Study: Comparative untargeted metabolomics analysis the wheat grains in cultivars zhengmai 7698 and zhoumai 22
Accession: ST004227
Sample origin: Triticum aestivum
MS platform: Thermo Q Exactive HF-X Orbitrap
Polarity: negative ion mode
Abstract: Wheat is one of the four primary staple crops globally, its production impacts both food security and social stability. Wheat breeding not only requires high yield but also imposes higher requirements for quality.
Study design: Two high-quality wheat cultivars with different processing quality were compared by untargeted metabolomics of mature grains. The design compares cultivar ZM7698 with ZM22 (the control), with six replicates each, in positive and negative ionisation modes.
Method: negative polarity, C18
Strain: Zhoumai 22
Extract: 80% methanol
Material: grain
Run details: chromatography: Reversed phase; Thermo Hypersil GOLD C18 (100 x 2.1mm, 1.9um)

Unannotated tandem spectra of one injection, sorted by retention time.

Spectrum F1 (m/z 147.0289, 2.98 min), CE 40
(51.4461,0.91) (90.9066,1.00) (105.3085,0.83)

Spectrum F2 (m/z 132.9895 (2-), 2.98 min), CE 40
(51.0182,0.18) (55.0354,0.18) (55.3316,0.19) (56.6132,0.19) (58.9352,0.19) (62.3950,0.29) (69.9556,0.18) (117.7591,0.20) (140.7847,0.21) (215.9160,1.00) (215.9427,0.96)

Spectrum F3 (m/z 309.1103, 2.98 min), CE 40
(71.0130,0.26) (96.9281,0.28) (127.0104,0.30) (146.0831,1.00) (146.1060,0.29) (300.9768,0.88) (301.0141,0.55)

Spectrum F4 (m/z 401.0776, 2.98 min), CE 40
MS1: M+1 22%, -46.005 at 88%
(88.1000,0.13) (135.0308,0.29) (216.9351,1.00) (216.9606,0.22) (279.1450,0.14) (300.9716,0.16) (301.0065,0.28)

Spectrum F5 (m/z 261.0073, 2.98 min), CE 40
(72.9921,0.13) (181.0513,0.19) (215.2290,1.00) (215.2544,0.16) (261.0084,0.19)

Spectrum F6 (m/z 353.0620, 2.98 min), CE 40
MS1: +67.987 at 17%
(126.8390,0.43) (150.0566,0.52) (215.2226,1.00) (215.2445,0.44) (295.1064,0.78) (300.9869,0.63) (307.8495,0.46)

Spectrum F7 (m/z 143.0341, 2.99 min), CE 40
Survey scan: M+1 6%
(58.1012,0.61) (62.3698,1.00) (95.5571,0.66) (99.3768,0.69) (111.1690,0.65)

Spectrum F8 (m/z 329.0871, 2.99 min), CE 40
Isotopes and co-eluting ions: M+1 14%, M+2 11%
(54.0230,0.33) (61.9876,1.00) (142.9468,0.35) (167.0353,0.54) (218.9011,0.80) (218.9254,0.96) (301.0036,0.49)

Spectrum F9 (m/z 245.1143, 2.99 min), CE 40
(59.9038,0.27) (76.0809,0.27) (78.9581,0.31) (99.0720,0.26) (126.0962,0.25) (129.1031,0.61) (142.9778,0.58) (182.1587,0.25) (227.0005,0.30) (245.1169,1.00)

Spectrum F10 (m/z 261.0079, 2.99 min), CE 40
(181.0517,1.00) (214.9283,0.75) (216.9153,0.48)

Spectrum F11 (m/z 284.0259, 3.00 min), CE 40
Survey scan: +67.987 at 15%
(53.9132,0.07) (98.9564,0.14) (114.9514,0.11) (142.9473,0.20) (214.1977,0.07) (214.2182,1.00) (242.1370,0.07) (256.0312,0.37)

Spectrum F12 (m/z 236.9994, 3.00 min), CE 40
(56.0398,0.05) (87.9257,0.06) (96.9599,0.06) (103.9192,0.06) (115.0035,0.12) (120.9968,0.21) (132.9920,0.08) (152.9979,0.09) (169.0129,0.10) (213.8639,1.00)
